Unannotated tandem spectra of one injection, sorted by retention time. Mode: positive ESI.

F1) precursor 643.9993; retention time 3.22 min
[641.0039,1.000]
[602.0016,0.522]
[602.0322,0.406]
[641.3339,0.342]
[393.9684,0.310]
[557.9109,0.297]
[331.9533,0.251]
[335.1278,0.232]
[430.5160,0.226]
[314.8882,0.219]
[115.0399,0.213]
[556.7905,0.206]
[564.4313,0.206]
[584.9384,0.200]
[170.9706,0.193]
[246.9580,0.193]
[531.0552,0.193]
[640.8723,0.193]

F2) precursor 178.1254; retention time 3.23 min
[178.1227,1.000]
[119.0477,0.365]
[91.0525,0.118]
[174.9500,0.094]
[120.0523,0.075]
[172.9469,0.073]
[158.9286,0.071]
[165.9701,0.068]
[77.0551,0.064]
[76.9247,0.059]
[93.0694,0.059]
[167.0621,0.056]
[140.9989,0.054]
[132.0948,0.047]
[150.9843,0.047]
[158.9623,0.045]
[154.9374,0.042]

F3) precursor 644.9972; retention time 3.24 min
[184.9615,1.000]
[193.0230,0.826]
[520.7590,0.783]
[602.0137,0.718]
[641.4858,0.696]
[250.9922,0.652]
[410.8712,0.652]
[489.1079,0.631]
[622.0300,0.565]
[514.9816,0.544]
[464.6942,0.522]
[560.0718,0.522]
[592.4650,0.522]
[556.9330,0.500]
[215.0064,0.478]
[249.0260,0.478]
[540.9788,0.478]
[386.7461,0.457]

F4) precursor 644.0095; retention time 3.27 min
[644.0110,1.000]
[602.0199,0.166]
[641.0084,0.165]
[641.5021,0.151]
[562.7743,0.060]
[342.8676,0.047]
[542.0135,0.047]
[141.0124,0.044]
[560.9244,0.043]
[578.0018,0.043]
[576.9941,0.041]
[641.9904,0.041]
[247.9323,0.040]
[190.9592,0.038]
[372.9626,0.037]
[466.3649,0.037]
[242.0315,0.036]
[584.4572,0.036]

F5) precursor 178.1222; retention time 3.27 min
[178.1240,1.000]
[119.0504,0.114]
[136.9312,0.092]
[91.0536,0.049]
[115.0065,0.046]
[140.9947,0.046]
[114.9710,0.039]
[129.9880,0.038]
[128.9524,0.030]

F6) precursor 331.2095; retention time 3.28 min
[331.2118,1.000]
[329.2021,0.233]
[272.0706,0.078]
[212.0386,0.067]
[163.0977,0.061]
[100.9903,0.059]
[269.0215,0.057]
[220.9602,0.052]
[280.9919,0.052]
[175.0180,0.050]
[125.0587,0.048]
[230.8582,0.046]
[274.8901,0.046]
[250.8836,0.042]
[308.9120,0.042]
[329.1344,0.042]
[266.9984,0.038]
[262.9226,0.036]

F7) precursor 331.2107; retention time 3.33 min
[331.2081,1.000]
[329.1922,0.112]
[195.1372,0.027]
[262.9267,0.021]
[294.9823,0.020]
[288.9557,0.019]
[289.0166,0.019]
[79.0551,0.019]
[207.1063,0.017]
[295.8910,0.017]
[228.8644,0.016]
[149.0954,0.016]
[318.8585,0.016]
[192.9476,0.012]
[257.0229,0.012]
[273.1557,0.012]
[284.1872,0.012]
[282.9886,0.011]

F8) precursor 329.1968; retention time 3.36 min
[329.2001,1.000]
[158.9273,0.405]
[171.0126,0.405]
[234.8973,0.380]
[261.0304,0.380]
[327.1764,0.367]
[83.0844,0.342]
[179.9604,0.329]
[141.0008,0.316]
[293.2350,0.304]
[125.0965,0.291]
[223.1147,0.291]
[185.0945,0.279]
[252.0913,0.279]
[313.0258,0.253]
[327.1504,0.228]
[118.9938,0.215]
[229.0777,0.215]

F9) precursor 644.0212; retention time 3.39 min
[641.0004,1.000]
[602.0215,0.558]
[641.5106,0.466]
[582.0166,0.270]
[305.3481,0.241]
[518.0006,0.218]
[322.9543,0.172]
[571.7688,0.172]
[506.6904,0.161]
[599.9501,0.161]
[581.4465,0.155]
[241.0256,0.144]
[641.4556,0.144]
[251.9602,0.138]
[313.1991,0.138]
[605.7193,0.138]
[606.4376,0.138]
[513.0131,0.126]

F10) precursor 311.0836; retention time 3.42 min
[311.0826,1.000]
[156.0767,0.371]
[156.0121,0.283]
[92.0499,0.111]
[108.0466,0.079]
[245.1048,0.073]
[218.0227,0.047]
[154.0606,0.036]
[309.1122,0.031]
[246.1066,0.029]
[126.0598,0.027]
[160.9732,0.027]
[155.0676,0.024]
[117.0687,0.022]
[127.0470,0.021]
[295.1746,0.021]
[173.0617,0.020]
[213.9739,0.018]

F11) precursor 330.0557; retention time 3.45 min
[330.0565,1.000]
[156.0104,0.187]
[156.0763,0.184]
[311.0825,0.135]
[152.0423,0.069]
[218.0229,0.059]
[92.0497,0.048]
[195.0224,0.042]
[312.0936,0.039]
[213.9823,0.035]
[193.9829,0.032]
[93.0635,0.032]
[108.0440,0.031]
[127.0520,0.031]
[177.0604,0.028]
[245.1046,0.028]
[234.7915,0.026]
[311.2010,0.025]

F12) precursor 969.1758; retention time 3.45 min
[659.0995,1.000]
[385.0509,0.303]
[660.1044,0.297]
[367.0399,0.269]
[349.0274,0.252]
[355.0474,0.167]
[661.1022,0.115]
[311.0786,0.089]
[351.0214,0.055]
[333.0631,0.053]
[386.0497,0.044]
[513.0608,0.039]
[334.0020,0.037]
[659.6023,0.037]
[350.0300,0.036]
[662.1074,0.036]
[306.0623,0.032]
[681.0937,0.030]

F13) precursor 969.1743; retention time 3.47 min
[659.1000,1.000]
[367.0400,0.329]
[660.1065,0.317]
[385.0490,0.311]
[349.0269,0.295]
[355.0467,0.258]
[661.1007,0.233]
[311.0795,0.211]
[333.0589,0.078]
[386.0495,0.072]
[513.5692,0.070]
[681.0838,0.057]
[351.0245,0.051]
[313.0816,0.048]
[662.1211,0.048]
[350.0262,0.042]
[659.5950,0.040]
[312.0796,0.034]

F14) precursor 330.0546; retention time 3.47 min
[330.0553,1.000]
[311.0829,0.209]
[156.0115,0.156]
[92.0464,0.086]
[212.0342,0.084]
[230.0470,0.083]
[216.9721,0.060]
[202.0362,0.056]
[194.9634,0.055]
[218.0216,0.055]
[156.0743,0.051]
[97.8834,0.047]
[172.0768,0.043]
[222.0167,0.041]
[245.1091,0.040]
[154.0603,0.039]
[161.0514,0.037]
[108.0464,0.035]

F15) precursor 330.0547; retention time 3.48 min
[330.0544,1.000]
[311.0814,0.198]
[156.0774,0.146]
[156.0090,0.096]
[212.0369,0.081]
[92.0482,0.068]
[195.9751,0.059]
[230.0777,0.058]
[133.0374,0.057]
[247.0959,0.052]
[193.0293,0.049]
[129.0441,0.048]
[326.0209,0.048]
[241.0370,0.045]
[307.2245,0.045]
[171.0135,0.044]
[217.0259,0.041]
[215.0904,0.040]

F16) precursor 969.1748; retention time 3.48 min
[659.1045,1.000]
[355.0425,0.546]
[385.0466,0.424]
[349.0277,0.251]
[311.0833,0.240]
[367.0362,0.236]
[660.1130,0.234]
[333.0576,0.206]
[661.1016,0.145]
[368.0339,0.125]
[513.0755,0.103]
[681.0961,0.091]
[384.9400,0.079]
[351.0352,0.075]
[767.0358,0.071]
[383.0185,0.069]
[220.1529,0.067]
[316.0817,0.067]

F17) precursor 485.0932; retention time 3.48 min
[311.0809,1.000]
[385.0486,0.837]
[367.0402,0.601]
[156.0114,0.293]
[386.0617,0.189]
[330.0580,0.130]
[173.0811,0.127]
[312.0872,0.121]
[156.0738,0.118]
[353.0154,0.118]
[369.0164,0.118]
[371.0076,0.115]
[108.0470,0.109]
[265.0232,0.107]
[306.0763,0.107]
[349.0313,0.107]
[483.2402,0.107]
[351.0299,0.101]

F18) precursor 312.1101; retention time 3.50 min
[156.0770,1.000]
[156.0117,0.549]
[108.0442,0.237]
[92.0500,0.161]
[245.1033,0.156]
[218.0227,0.125]
[155.0685,0.074]
[173.0587,0.066]
[154.0607,0.065]
[157.0794,0.060]
[230.0804,0.048]
[157.0132,0.036]
[141.0521,0.032]
[127.0501,0.032]
[246.1093,0.031]
[158.0082,0.029]
[93.0547,0.026]
[125.0588,0.024]

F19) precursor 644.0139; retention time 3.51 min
[333.0636,1.000]
[644.0106,0.487]
[640.9954,0.105]
[527.2384,0.100]
[335.0627,0.068]
[641.4899,0.068]
[637.9724,0.063]
[602.0251,0.056]
[200.1378,0.052]
[433.8850,0.052]
[638.9735,0.049]
[564.1384,0.047]
[572.9332,0.047]
[589.4293,0.047]
[308.0805,0.046]
[607.3984,0.046]
[177.0513,0.044]
[216.9908,0.044]

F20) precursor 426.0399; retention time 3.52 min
[426.0354,1.000]
[156.0122,0.549]
[311.0142,0.294]
[313.0200,0.161]
[329.0234,0.131]
[156.0808,0.110]
[385.0532,0.106]
[312.0232,0.102]
[247.0552,0.100]
[151.0121,0.076]
[281.0518,0.072]
[332.9679,0.072]
[362.0690,0.068]
[183.0918,0.064]
[329.0584,0.064]
[398.0353,0.064]
[157.0133,0.061]
[93.0605,0.059]

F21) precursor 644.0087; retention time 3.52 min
[644.0112,1.000]
[640.9951,0.347]
[641.5117,0.155]
[333.0650,0.097]
[374.9206,0.083]
[491.5249,0.076]
[353.9579,0.070]
[602.0188,0.070]
[606.8765,0.070]
[533.0429,0.068]
[509.9435,0.066]
[208.9727,0.064]
[545.5984,0.059]
[642.2394,0.059]
[186.9682,0.057]
[601.0123,0.057]
[401.8818,0.055]
[619.9923,0.055]

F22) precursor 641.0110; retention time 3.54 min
[641.0015,1.000]
[602.0135,0.410]
[333.0696,0.343]
[331.9597,0.276]
[525.6559,0.269]
[614.9401,0.254]
[315.1344,0.239]
[550.4470,0.231]
[539.4922,0.224]
[597.9630,0.224]
[637.3779,0.209]
[638.9785,0.209]
[600.0566,0.202]
[225.0767,0.194]
[427.0723,0.194]
[569.9948,0.194]
[453.0703,0.187]
[582.0250,0.187]

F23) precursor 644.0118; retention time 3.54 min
[644.0123,1.000]
[641.0061,0.321]
[272.0672,0.140]
[333.0571,0.134]
[506.9456,0.128]
[540.0157,0.125]
[602.0292,0.122]
[417.9761,0.118]
[641.9991,0.118]
[212.9179,0.112]
[401.2044,0.103]
[577.0793,0.103]
[248.9968,0.100]
[345.0589,0.100]
[455.4958,0.097]
[419.0707,0.090]
[221.9423,0.087]
[482.0905,0.087]

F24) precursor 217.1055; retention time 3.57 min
[217.1054,1.000]
[194.9404,0.161]
[140.9406,0.116]
[153.8913,0.092]
[174.0205,0.092]
[174.9525,0.092]
[154.9437,0.089]
[172.0748,0.089]
[202.0329,0.089]
[178.9947,0.086]
[133.9252,0.082]
[134.9446,0.075]
[84.9611,0.068]
[166.9242,0.065]
[189.1230,0.065]
[186.9346,0.055]

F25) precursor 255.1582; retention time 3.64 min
[255.1547,1.000]
[228.9637,0.132]
[237.1572,0.103]
[226.9548,0.099]
[211.9913,0.096]
[192.9416,0.089]
[184.9832,0.086]
[197.0661,0.079]
[178.9920,0.076]
[195.1320,0.070]
[140.9819,0.066]
[172.0863,0.060]
[232.9312,0.060]
[124.0364,0.053]

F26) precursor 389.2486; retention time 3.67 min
[389.2501,1.000]
[269.0803,0.073]
[387.1872,0.073]
[164.9553,0.070]
[348.9808,0.068]
[251.0496,0.066]
[384.1765,0.066]
[247.9693,0.062]
[361.0228,0.060]
[368.2041,0.060]
[382.0140,0.060]
[132.9692,0.058]
[215.9138,0.056]
[359.0156,0.056]
[286.0284,0.053]
[367.8596,0.053]
[245.9346,0.051]
[269.1574,0.051]

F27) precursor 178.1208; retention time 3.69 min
[178.1237,1.000]
[119.0493,0.278]
[91.0525,0.198]
[151.1005,0.067]
[150.9751,0.054]
[116.0658,0.048]
[149.0144,0.038]
[154.9422,0.033]

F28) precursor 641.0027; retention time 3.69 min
[641.0006,1.000]
[602.0297,0.310]
[388.9728,0.297]
[200.8798,0.248]
[453.0568,0.248]
[579.9604,0.248]
[289.9337,0.241]
[621.3333,0.234]
[638.9733,0.228]
[449.1566,0.221]
[420.8342,0.207]
[601.0511,0.193]
[557.2545,0.179]
[541.0020,0.172]
[308.9994,0.166]
[347.8585,0.166]
[573.0063,0.166]
[313.9395,0.159]

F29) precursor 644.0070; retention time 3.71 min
[644.0068,1.000]
[602.0107,0.286]
[639.9631,0.135]
[641.5046,0.131]
[439.8611,0.111]
[83.0210,0.108]
[371.9611,0.108]
[487.1713,0.108]
[158.1280,0.101]
[448.1392,0.094]
[538.0237,0.094]
[303.9680,0.091]
[425.0346,0.091]
[640.9876,0.091]
[119.0356,0.088]
[232.8387,0.088]
[245.9043,0.088]
[473.7938,0.088]

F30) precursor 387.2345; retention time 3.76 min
[387.2339,1.000]
[381.7768,0.153]
[299.1201,0.145]
[226.8698,0.121]
[232.8784,0.121]
[258.0406,0.121]
[319.1900,0.121]
[303.1833,0.117]
[306.8993,0.113]
[365.9471,0.113]
[359.1519,0.109]
[174.8784,0.105]
[367.8553,0.105]
[383.9638,0.105]
[231.2022,0.101]
[339.0854,0.101]
[356.9677,0.101]
[154.9869,0.097]

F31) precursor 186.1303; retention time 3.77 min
[163.1146,1.000]
[145.1036,0.670]
[164.1157,0.276]
[181.1238,0.258]
[127.0932,0.133]
[163.9411,0.133]
[161.9704,0.125]
[89.0420,0.120]
[143.9961,0.120]
[146.1094,0.113]
[181.9510,0.095]
[99.0621,0.082]
[144.0895,0.069]
[97.0474,0.066]
[128.9375,0.064]
[135.0774,0.064]
[165.1144,0.064]
[145.9569,0.061]

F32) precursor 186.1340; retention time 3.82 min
[163.1149,1.000]
[145.1039,0.556]
[127.0926,0.285]
[75.0247,0.114]
[163.9399,0.094]
[84.9622,0.089]
[107.0534,0.087]
[117.0710,0.085]
[142.9606,0.082]
[146.1103,0.082]
[163.0845,0.077]
[119.9745,0.068]
[102.9448,0.065]
[144.9907,0.065]
[128.0955,0.058]
[99.9447,0.056]
[143.0871,0.056]
[97.0452,0.039]

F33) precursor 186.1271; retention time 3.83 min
[163.1144,1.000]
[145.1014,0.332]
[127.0952,0.329]
[181.1217,0.236]
[164.1146,0.087]
[108.0580,0.056]
[146.1024,0.056]
[117.0767,0.053]
[161.9440,0.051]
[145.0697,0.050]
[169.1209,0.050]
[119.9767,0.045]
[156.0671,0.043]
[165.1197,0.042]
[124.0890,0.040]
[124.9659,0.040]
[147.0811,0.039]
[167.1125,0.039]

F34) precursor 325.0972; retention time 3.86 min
[325.0991,1.000]
[170.0915,0.198]
[156.0119,0.181]
[142.0629,0.158]
[231.0960,0.100]
[297.0623,0.070]
[246.1133,0.068]
[92.0505,0.065]
[136.9330,0.057]
[307.2396,0.054]
[193.1204,0.053]
[108.0439,0.047]
[161.0926,0.046]
[261.1852,0.046]
[309.2310,0.046]
[109.1034,0.040]
[289.1349,0.040]
[298.0720,0.040]

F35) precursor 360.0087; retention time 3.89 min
[313.2020,1.000]
[360.0118,0.561]
[285.9882,0.537]
[355.2148,0.390]
[344.6686,0.342]
[164.0815,0.317]
[337.0387,0.317]
[267.8374,0.256]
[312.8718,0.256]
[227.9007,0.244]
[155.0314,0.232]
[357.4017,0.220]
[319.1919,0.207]

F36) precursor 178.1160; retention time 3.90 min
[119.0515,1.000]
[91.0529,0.770]
[120.0531,0.327]
[172.9474,0.308]
[135.9321,0.240]
[172.0875,0.231]

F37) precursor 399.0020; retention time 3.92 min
[398.9977,1.000]
[397.0102,0.752]
[356.9977,0.396]
[366.9984,0.352]
[204.0325,0.300]
[115.9582,0.279]
[267.9984,0.207]
[376.9964,0.207]
[376.9771,0.193]
[206.0311,0.183]
[333.3372,0.176]
[130.0195,0.155]
[133.9711,0.155]
[348.9890,0.141]
[346.9930,0.135]
[359.1968,0.135]
[352.0146,0.124]
[139.0170,0.114]

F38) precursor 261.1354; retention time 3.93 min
[261.1333,1.000]
[200.1006,0.108]
[101.0012,0.082]
[181.0541,0.082]
[219.1105,0.075]
[205.0841,0.069]
[219.0775,0.065]
[210.9388,0.059]
[222.8975,0.056]

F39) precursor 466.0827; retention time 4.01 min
[466.0881,1.000]
[156.0100,0.282]
[156.0741,0.185]
[310.0754,0.118]
[199.0029,0.102]
[413.8143,0.083]
[339.7968,0.081]
[155.0688,0.077]
[247.0582,0.071]
[463.2123,0.069]
[448.2922,0.067]
[415.7635,0.065]
[141.0228,0.063]
[338.9344,0.063]
[251.0036,0.061]
[371.8598,0.059]
[159.0809,0.057]
[262.0787,0.057]

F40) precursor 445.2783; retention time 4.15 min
[445.2796,1.000]
[439.0912,0.119]
[412.9827,0.108]
[401.9774,0.080]
[388.9566,0.077]
[385.4160,0.072]
[406.9832,0.072]
[276.1016,0.069]
[371.0927,0.069]
[421.8752,0.066]
[179.0169,0.061]
[443.2242,0.061]
[139.0005,0.058]
[249.1894,0.058]
[257.1208,0.055]
[278.1922,0.055]
[343.2209,0.055]
[358.8870,0.055]

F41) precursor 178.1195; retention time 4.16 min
[178.1224,1.000]
[119.0491,0.160]
[154.0663,0.106]
[91.0549,0.101]
[136.9288,0.068]
[119.0865,0.061]
[167.0200,0.061]
[95.0162,0.050]
[154.0193,0.050]
[113.9642,0.045]
[118.9179,0.045]
[149.0469,0.038]

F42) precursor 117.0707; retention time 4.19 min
[117.0714,1.000]
[115.0544,0.392]
[112.9555,0.090]

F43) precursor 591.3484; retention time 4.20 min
[278.1902,1.000]
[279.1933,0.240]
[233.1346,0.121]
[218.1071,0.037]
[191.0866,0.033]
[234.1365,0.032]
[280.1957,0.029]
[117.0694,0.027]
[179.0812,0.023]
[155.0846,0.021]
[205.0997,0.019]
[306.9075,0.017]
[395.0444,0.017]
[178.0776,0.016]
[356.7685,0.015]
[338.9090,0.015]
[516.2986,0.015]
[171.0008,0.013]

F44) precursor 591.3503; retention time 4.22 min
[278.1914,1.000]
[233.1346,0.142]
[279.1963,0.127]
[191.0868,0.082]
[234.1381,0.050]
[205.1097,0.031]
[117.0732,0.030]
[178.0817,0.027]
[155.0851,0.022]
[278.1349,0.019]
[206.2615,0.016]
[558.8163,0.015]
[218.1125,0.015]
[211.8481,0.014]
[204.0892,0.013]
[91.0519,0.010]
[278.2399,0.010]
[118.0714,0.010]

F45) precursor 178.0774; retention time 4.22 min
[178.0774,1.000]
[119.0483,0.104]
[136.9305,0.066]
[119.0287,0.054]
[135.9262,0.052]

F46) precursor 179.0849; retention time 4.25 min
[179.0847,1.000]
[119.0477,0.176]
[131.0029,0.104]
[161.0190,0.092]
[136.9342,0.072]
[120.0391,0.064]
[159.0073,0.064]
[135.9703,0.058]
[141.0076,0.058]
[155.9751,0.049]

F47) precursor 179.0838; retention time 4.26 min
[179.0864,1.000]
[138.0529,0.160]
[121.0416,0.119]
[91.0545,0.108]
[120.0544,0.108]
[119.0511,0.090]
[132.9785,0.090]
[117.0676,0.071]

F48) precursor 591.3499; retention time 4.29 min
[278.1893,1.000]
[279.1953,0.256]
[233.1329,0.182]
[234.1378,0.046]
[155.0862,0.044]
[205.1060,0.039]
[191.0866,0.037]
[203.0815,0.031]
[117.0687,0.022]
[279.1536,0.022]
[193.1052,0.021]
[232.9538,0.020]
[535.7973,0.019]
[368.9849,0.018]
[248.8125,0.018]
[141.0714,0.016]
[231.1129,0.016]
[132.9656,0.016]

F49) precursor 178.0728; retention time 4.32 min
[119.0506,1.000]
[159.0169,0.561]
[155.0035,0.515]
[162.9696,0.439]
[114.9861,0.424]
[137.9626,0.409]
[169.0696,0.409]
[140.9971,0.394]
[176.0604,0.273]

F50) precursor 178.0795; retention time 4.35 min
[178.0778,1.000]
[154.9413,0.097]
[151.0542,0.090]
[164.8493,0.090]
[118.9100,0.074]
[136.9301,0.071]
[119.0495,0.055]
[83.0460,0.051]
[155.0285,0.048]
[153.9323,0.046]
[84.9593,0.044]

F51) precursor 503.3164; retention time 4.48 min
[503.3204,1.000]
[330.1386,0.108]
[90.0178,0.099]
[214.1165,0.087]
[224.0361,0.087]
[399.0100,0.087]
[498.0050,0.084]
[91.0532,0.081]
[127.0808,0.081]
[501.2937,0.081]
[185.9737,0.077]
[314.9942,0.077]
[360.8142,0.074]
[121.0992,0.071]
[454.8162,0.071]
[124.1197,0.068]
[381.3258,0.068]
[470.4845,0.068]

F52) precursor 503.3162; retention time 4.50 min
[503.3210,1.000]
[264.9879,0.085]
[109.1007,0.076]
[317.0346,0.067]
[451.1738,0.067]
[169.0228,0.061]
[230.0254,0.058]
[433.5111,0.058]
[483.3474,0.058]
[501.4063,0.058]
[439.0587,0.056]
[145.0648,0.054]
[265.1828,0.054]
[463.9475,0.052]
[488.1903,0.052]
[202.1561,0.049]
[323.7415,0.049]
[178.1212,0.047]

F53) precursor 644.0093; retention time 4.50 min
[644.0114,1.000]
[641.5033,0.206]
[489.8337,0.149]
[363.0291,0.145]
[605.0521,0.135]
[600.0188,0.125]
[640.9908,0.122]
[587.0464,0.118]
[624.9832,0.108]
[434.9779,0.105]
[538.0298,0.105]
[638.3537,0.105]
[348.1742,0.098]
[603.9825,0.098]
[336.1497,0.095]
[580.7430,0.095]
[602.0292,0.095]
[189.9525,0.091]

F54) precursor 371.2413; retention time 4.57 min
[338.2120,1.000]
[355.2253,0.881]
[297.9840,0.610]
[331.2092,0.593]
[339.0116,0.559]
[349.0023,0.559]
[369.2974,0.508]
[241.1452,0.491]
[270.9652,0.491]
[252.9697,0.474]
[330.2001,0.457]
[339.6887,0.457]
[192.8962,0.441]
[211.1236,0.424]
[329.1864,0.424]
[285.1756,0.390]
[164.9616,0.356]
[165.0319,0.356]

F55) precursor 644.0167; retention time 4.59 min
[644.0074,1.000]
[603.9526,0.120]
[118.9145,0.110]
[641.0683,0.103]
[532.8273,0.100]
[388.9759,0.093]
[528.9054,0.093]
[189.0170,0.090]
[499.9962,0.090]
[583.8889,0.090]
[595.0268,0.090]
[296.9648,0.086]
[533.0384,0.086]
[164.9278,0.083]
[602.9969,0.083]
[172.8755,0.080]
[440.7107,0.080]
[518.9445,0.080]

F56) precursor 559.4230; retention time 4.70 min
[175.1327,1.000]
[541.4000,0.823]
[117.0917,0.762]
[559.4308,0.732]
[233.1735,0.341]
[115.0768,0.299]
[180.0080,0.238]
[81.0335,0.232]
[142.9521,0.226]
[557.2108,0.195]
[475.5316,0.171]
[277.0108,0.165]
[392.9885,0.165]
[211.0546,0.152]
[251.0801,0.152]
[309.2281,0.152]
[149.0205,0.146]
[218.1050,0.146]

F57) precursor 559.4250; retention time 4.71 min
[541.3939,1.000]
[117.0914,0.843]
[279.1447,0.451]
[542.4029,0.451]
[247.1332,0.353]
[536.8943,0.304]
[196.9160,0.255]
[240.9584,0.255]
[486.9375,0.235]
[227.0461,0.216]
[233.1715,0.216]
[291.2469,0.216]
[428.9290,0.206]
[350.2543,0.196]
[496.0501,0.196]
[515.0231,0.196]
[175.1316,0.186]
[394.8119,0.176]

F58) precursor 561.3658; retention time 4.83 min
[561.3630,1.000]
[138.1421,0.154]
[559.4376,0.124]
[522.9649,0.107]
[85.8933,0.100]
[483.3538,0.094]
[491.0849,0.094]
[214.0316,0.087]
[500.3572,0.087]
[377.2086,0.080]
[426.3278,0.080]
[527.2620,0.074]
[542.3862,0.074]
[233.1639,0.067]
[168.9578,0.064]
[522.0673,0.064]
[90.9769,0.060]
[414.9647,0.060]

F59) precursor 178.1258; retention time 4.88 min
[140.9921,1.000]
[92.0548,0.666]
[109.1012,0.533]
[119.0492,0.466]
[167.0893,0.433]
[91.0542,0.383]
[159.0525,0.350]
[136.9308,0.317]

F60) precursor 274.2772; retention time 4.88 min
[274.2740,1.000]
[113.9617,0.120]
[90.0559,0.101]
[117.0690,0.082]
[179.1735,0.073]
[212.1207,0.073]
[88.0750,0.071]
[170.9880,0.060]
[192.9112,0.049]
[241.8829,0.049]
[102.9525,0.046]

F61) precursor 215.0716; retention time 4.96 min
[212.1098,1.000]
[149.9437,0.673]
[213.1085,0.510]
[184.1136,0.490]
[155.1443,0.469]
[84.9982,0.449]
[133.9263,0.428]
[193.0068,0.408]
[172.9585,0.367]
[154.0717,0.327]
[211.9643,0.327]

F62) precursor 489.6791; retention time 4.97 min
[489.6791,1.000]
[268.0970,0.434]
[333.1133,0.327]
[342.1183,0.323]
[298.0760,0.144]
[280.0647,0.131]
[328.1038,0.128]
[319.0981,0.100]
[316.0853,0.091]
[269.1004,0.080]
[184.1126,0.069]
[212.1069,0.061]
[314.0863,0.049]
[343.1216,0.039]
[370.0959,0.035]
[334.1105,0.034]
[388.1064,0.034]
[305.0815,0.031]

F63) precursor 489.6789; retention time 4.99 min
[489.6788,1.000]
[268.0970,0.429]
[342.1180,0.334]
[333.1128,0.332]
[298.0749,0.132]
[328.1016,0.125]
[280.0650,0.112]
[316.0854,0.100]
[319.0976,0.098]
[269.1006,0.082]
[212.1074,0.067]
[314.0862,0.050]
[184.1119,0.049]
[343.1201,0.045]
[334.1093,0.034]
[305.0810,0.034]
[370.0968,0.033]
[388.1060,0.029]

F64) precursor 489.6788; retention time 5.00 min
[489.6794,1.000]
[268.0969,0.499]
[333.1131,0.357]
[342.1176,0.354]
[298.0750,0.171]
[280.0648,0.139]
[328.1025,0.133]
[319.0981,0.099]
[316.0859,0.097]
[212.1078,0.080]
[184.1125,0.069]
[269.1017,0.069]
[314.0873,0.051]
[334.1046,0.050]
[343.1200,0.047]
[370.0967,0.041]
[388.1077,0.040]
[305.0822,0.036]

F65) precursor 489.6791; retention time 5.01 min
[489.6792,1.000]
[268.0972,0.483]
[342.1182,0.454]
[333.1134,0.433]
[298.0757,0.161]
[328.1015,0.161]
[280.0649,0.141]
[319.0975,0.127]
[316.0868,0.105]
[269.1006,0.101]
[212.1079,0.070]
[184.1125,0.066]
[314.0875,0.054]
[334.1112,0.052]
[343.1208,0.050]
[305.0826,0.047]
[388.1068,0.042]
[370.0966,0.035]

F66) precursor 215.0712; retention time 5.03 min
[215.0726,1.000]
[184.1120,0.960]
[131.9306,0.570]
[190.0824,0.410]
[203.1417,0.390]
[186.1116,0.350]
[206.0672,0.320]
[203.7680,0.310]
[204.0626,0.310]
[100.9962,0.300]
[84.9956,0.270]
[167.0624,0.270]
[191.0366,0.270]
[200.0402,0.260]
[133.9887,0.250]
[205.0517,0.220]
[116.9704,0.190]
[185.1126,0.190]

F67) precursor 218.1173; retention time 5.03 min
[218.1189,1.000]
[215.0684,0.309]
[204.0656,0.198]
[184.1118,0.135]
[188.1055,0.126]
[212.1022,0.112]
[206.0666,0.092]
[185.1146,0.073]
[190.0418,0.070]
[162.0905,0.066]
[181.0427,0.060]
[195.0560,0.053]
[190.0814,0.052]
[189.1152,0.044]
[208.0634,0.044]
[97.0976,0.038]
[167.0749,0.037]
[213.1136,0.037]

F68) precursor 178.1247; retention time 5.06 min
[178.1222,1.000]
[119.0487,0.166]
[91.0555,0.155]
[135.9250,0.050]

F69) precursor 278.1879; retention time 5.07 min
[278.1909,1.000]
[191.0845,0.324]
[205.0989,0.250]
[117.0666,0.165]
[105.0685,0.137]
[192.0940,0.122]
[195.9100,0.102]
[233.1224,0.102]
[218.1082,0.087]
[228.9955,0.080]
[216.0927,0.078]
[219.1059,0.070]
[222.0755,0.063]
[103.0718,0.059]
[151.1447,0.059]
[215.0875,0.057]
[147.0815,0.054]
[204.0942,0.054]

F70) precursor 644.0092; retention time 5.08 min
[336.1215,1.000]
[644.0023,0.262]
[609.9459,0.104]
[268.0955,0.101]
[336.8279,0.096]
[408.3080,0.090]
[306.0449,0.082]
[603.0040,0.076]
[453.1360,0.074]
[560.8813,0.074]
[503.6764,0.071]
[377.2380,0.066]
[334.0999,0.063]
[314.0897,0.057]
[315.1409,0.057]
[330.8783,0.057]
[353.2273,0.055]
[602.0106,0.055]

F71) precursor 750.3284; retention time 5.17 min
[336.1211,1.000]
[437.1918,0.290]
[337.1207,0.256]
[750.3375,0.172]
[336.0323,0.092]
[438.1988,0.083]
[459.0390,0.083]
[241.7591,0.078]
[370.8941,0.078]
[680.0341,0.075]
[335.1981,0.066]
[668.8611,0.066]
[376.8268,0.063]
[163.1078,0.060]
[267.0103,0.060]
[674.8903,0.060]
[292.9970,0.057]
[652.9398,0.057]

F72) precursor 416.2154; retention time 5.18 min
[119.0852,1.000]
[120.0885,0.201]
[135.0794,0.107]
[281.1357,0.077]
[83.0469,0.076]
[136.0813,0.062]
[117.0716,0.041]
[193.0958,0.037]
[376.1765,0.033]
[85.0266,0.032]
[355.0098,0.032]
[414.0718,0.032]
[129.0556,0.031]
[354.9773,0.028]
[399.3274,0.026]
[177.1651,0.025]
[323.1005,0.025]
[95.0868,0.024]

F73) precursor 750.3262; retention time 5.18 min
[336.1208,1.000]
[437.1923,0.442]
[337.1255,0.141]
[438.1986,0.067]
[636.0453,0.067]
[427.1118,0.062]
[238.0197,0.060]
[674.0174,0.058]
[236.9690,0.056]
[371.9620,0.056]
[265.0560,0.052]
[439.2089,0.052]
[380.0249,0.050]
[384.2688,0.048]
[185.1657,0.046]
[243.1049,0.046]
[338.1313,0.046]
[661.0587,0.046]

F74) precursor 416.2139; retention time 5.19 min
[119.0841,1.000]
[120.0846,0.185]
[135.0771,0.124]
[357.1461,0.090]
[281.1391,0.069]
[297.1467,0.063]
[99.9918,0.057]
[133.0864,0.057]
[390.2160,0.057]
[394.1715,0.053]
[210.9716,0.051]
[245.9870,0.051]
[306.0222,0.051]
[129.0525,0.049]
[318.8210,0.049]
[104.0595,0.045]
[116.9982,0.045]
[278.1208,0.043]

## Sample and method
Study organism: Homo sapiens
MS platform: maXis
Study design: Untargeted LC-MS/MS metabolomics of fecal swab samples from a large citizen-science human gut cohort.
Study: AmericanGut3K dataset
Repository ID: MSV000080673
